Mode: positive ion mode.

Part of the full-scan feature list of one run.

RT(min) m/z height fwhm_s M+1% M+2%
0.05 100.514 8.1e0 4 - -
0.10 112.959 1.3e1 6 - -
0.11 163.947 9.1e0 8 - -
0.11 111.974 6.1e0 9 - -
0.12 130.008 5.1e0 6 - -
0.13 111.017 8.1e0 4 - -
0.13 139.025 4.1e0 4 - -
0.13 158.001 1.1e1 4 - -
0.14 182.983 1.1e1 4 - -
0.15 107.951 8.4e0 4 - -
0.17 130.969 4.7e1 30 - -
0.17 138.974 5.1e0 5 - -
0.18 135.943 1.3e1 2 - -
0.18 100.507 8.1e0 2 - -
0.19 143.956 1.7e1 4 - -
0.19 115.966 8.8e0 5 - -
0.20 126.964 5.1e0 6 - -
0.23 142.965 1.7e1 8 - -
0.23 274.854 3.0e0 3 - -
0.23 102.093 1.0e1 5 - -
0.25 143.959 2.5e1 4 - -
0.26 274.854 3.0e0 3 - -
0.27 145.934 2.3e1 4 - -
0.27 114.976 7.8e0 3 - -
0.27 130.008 4.1e0 5 - -
0.28 186.960 3.4e1 16 - -
0.28 117.937 1.5e1 5 - -
0.28 100.933 4.6e0 3 - -
0.29 112.960 1.4e1 4 - -
0.30 156.969 7.1e0 5 - -
0.31 140.993 9.8e0 4 - -
0.31 275.906 4.1e0 4 - -
0.32 159.976 1.2e1 3 - -
0.32 129.039 5.1e0 3 - -
0.34 118.939 8.1e0 7 - -
0.35 139.022 4.1e0 8 - -
0.39 139.962 1.0e1 5 - -
0.39 100.506 5.1e0 6 - -
0.39 146.937 3.0e0 5 - -
0.40 107.953 9.7e0 4 - -
0.41 102.098 8.1e0 4 - -
0.42 163.942 1.1e1 4 - -
0.42 115.969 6.9e0 5 - -
0.42 185.989 5.1e0 4 - -
0.44 182.980 1.0e1 4 - -
0.44 258.875 8.1e0 5 - -
0.45 125.966 4.1e0 4 - -
0.46 139.970 1.0e1 4 - -
0.47 145.932 3.5e1 6 - -
0.48 156.972 8.1e0 4 - -
0.49 142.964 2.3e1 12 - -
0.49 114.972 1.1e1 6 - -
0.50 195.916 5.8e0 4 - -
0.50 139.967 1.8e1 5 - -
0.50 171.999 3.0e0 6 - -
0.52 258.886 1.6e1 5 - -
0.52 111.023 9.1e0 4 - -
0.52 100.506 4.1e0 6 - -
0.53 163.941 9.1e0 5 - -
0.53 130.011 6.1e0 6 - -
0.54 186.957 2.3e1 5 - -
0.54 112.960 9.1e0 10 - -
0.54 155.008 7.3e0 6 - -
0.55 115.981 4.2e0 2 - -
0.56 223.069 6.1e0 4 - -
0.57 102.093 1.0e1 4 - -
0.58 102.017 4.1e0 2 - -
0.60 115.964 9.5e0 3 - -
0.61 241.889 1.5e1 3 - -
0.61 159.961 6.1e0 5 - -
0.63 113.965 4.1e1 9 - -
0.65 124.957 3.0e0 3 - -
0.66 117.937 2.5e1 4 - -
0.68 146.169 3.2e1 3 - -
0.69 105.967 9.1e0 4 - -
0.70 869.833 4.2e1 3 - -
0.70 152.038 3.3e1 3 - -
0.70 153.035 3.1e1 3 - -
0.70 132.998 2.7e1 4 - -
0.70 683.840 2.6e1 3 - -
0.70 156.015 2.2e1 4 - -
0.71 614.878 4.3e1 3 - -
0.71 498.906 4.1e1 4 - -
0.71 123.043 3.6e1 4 - -
0.71 170.071 3.4e1 4 - -
0.71 242.003 2.9e1 4 - -
0.71 726.873 2.7e1 4 - -
0.71 297.949 2.5e1 2 - -
0.71 105.006 2.5e1 3 - -
0.71 559.851 2.3e1 3 - -
0.71 787.819 2.2e1 4 - -
0.71 218.983 1.8e1 3 - -
0.71 469.916 1.7e1 2 - -
0.71 752.853 1.7e1 4 - -
0.71 985.775 1.6e1 3 - -
0.71 886.791 1.5e1 3 - -
0.71 102.027 1.4e1 3 - -
0.71 151.951 1.4e1 3 - -
0.72 215.919 4.7e1 3 - -
0.72 110.266 4.1e1 3 - -
0.72 756.851 3.9e1 3 - -
0.72 757.829 3.4e1 3 - -
0.72 301.903 3.2e1 3 - -
0.72 115.993 2.4e1 3 - -
0.73 785.815 3.2e1 4 - -
0.74 285.899 3.0e1 4 - -
0.74 117.946 2.3e1 3 - -
0.79 1196.399 4.6e1 2 - -
0.84 133.063 4.6e1 4 - -
0.87 298.990 2.9e1 4 - -
0.87 118.089 4.1e1 3 - -
0.87 177.064 3.0e1 4 - -
0.91 258.111 2.1e1 5 - -
0.91 305.141 2.0e1 8 - -
0.92 149.070 2.2e1 5 - -
0.92 106.052 2.0e1 4 - -
0.93 1032.312 4.6e1 2 - -
0.93 677.179 4.4e1 2 - -
0.93 115.042 3.0e1 4 - -
0.93 613.152 2.7e1 4 - -
0.94 541.133 4.7e1 3 - -
0.94 576.098 3.9e1 8 - -
0.94 175.115 3.5e1 6 - -
0.95 381.550 3.8e1 3 - -
0.96 1581.316 3.3e1 5 - -
0.96 304.162 1.6e1 3 - -
0.97 455.017 4.4e1 5 - -
0.97 354.107 2.6e1 4 - -
0.97 1240.208 2.3e1 6 - -
0.97 860.119 3.8e1 3 - -
0.97 169.014 3.3e1 3 - -
0.97 798.131 2.6e1 5 - -
0.98 227.019 4.3e1 3 - -
0.98 553.059 3.4e1 8 - -
0.98 501.032 2.7e1 4 - -
0.98 1213.230 2.2e1 4 - -
0.99 519.008 3.0e1 7 - -
1.00 1239.188 4.1e1 3 - -
1.00 1220.191 1.4e1 3 - -
1.01 543.124 3.4e1 4 - -
1.02 1217.185 1.4e1 5 - -
1.02 432.181 1.3e1 5 - -
1.03 776.107 4.5e1 6 - -
1.03 145.051 2.5e1 5 - -
1.03 708.212 1.8e1 3 - -
1.04 325.114 2.1e1 6 - -
1.04 462.183 1.8e1 6 - -
1.04 525.671 1.3e1 5 - -
1.05 106.048 1.4e1 5 - -
1.05 839.117 1.1e1 4 - -
1.06 775.140 3.5e1 4 - -
1.06 494.019 1.7e1 4 - -
1.06 138.057 1.4e1 5 - -
1.07 105.111 1.4e1 8 - -
1.07 131.051 1.3e1 4 - -
1.07 116.035 1.1e1 5 - -
1.07 115.038 9.1e0 6 - -
1.08 433.024 3.3e1 7 - -
1.08 141.966 1.7e1 3 - -
1.08 439.049 1.1e1 4 - -
1.09 129.023 1.0e1 4 - -
1.11 113.963 1.5e1 4 - -
1.11 203.059 9.1e0 5 - -
1.12 147.075 4.3e1 5 - -
1.12 490.182 3.7e1 12 - -
1.12 205.953 1.8e1 4 - -
1.13 127.039 3.6e1 10 - -
1.14 435.005 1.7e1 4 - -
1.14 324.979 7.1e0 4 - -
1.15 723.180 1.4e1 6 - -
1.15 120.065 1.0e1 4 - -
1.16 175.122 1.7e1 7 - -
1.16 175.031 1.1e1 4 - -
1.17 738.146 2.2e1 6 - -
1.19 366.111 1.8e1 4 - -
1.19 111.009 1.0e1 7 - -
1.19 115.044 9.6e0 5 - -
1.20 106.054 1.0e1 4 - -
1.20 111.044 9.1e0 3 - -
1.20 426.015 9.1e0 3 - -
1.20 491.175 8.1e0 6 - -
1.20 360.144 4.1e0 4 - -
1.21 463.072 1.2e1 3 - -
1.21 233.999 8.1e0 4 - -
1.22 364.990 1.0e1 4 - -
1.22 287.977 1.0e1 4 - -
1.23 460.208 1.4e1 2 - -
1.23 434.019 7.2e0 5 - -
1.24 397.045 1.6e1 3 - -
1.24 130.965 9.1e0 5 - -
1.25 145.046 1.2e1 6 - -
1.25 113.964 1.2e1 5 - -
1.25 106.049 1.0e1 3 - -
1.25 302.005 4.1e0 5 - -
1.25 930.162 3.0e0 5 - -
1.27 189.037 1.5e1 3 - -
1.27 128.955 1.4e1 6 - -
1.27 325.117 1.1e1 4 - -
1.27 116.074 7.1e0 5 - -
1.27 104.072 4.1e0 3 - -
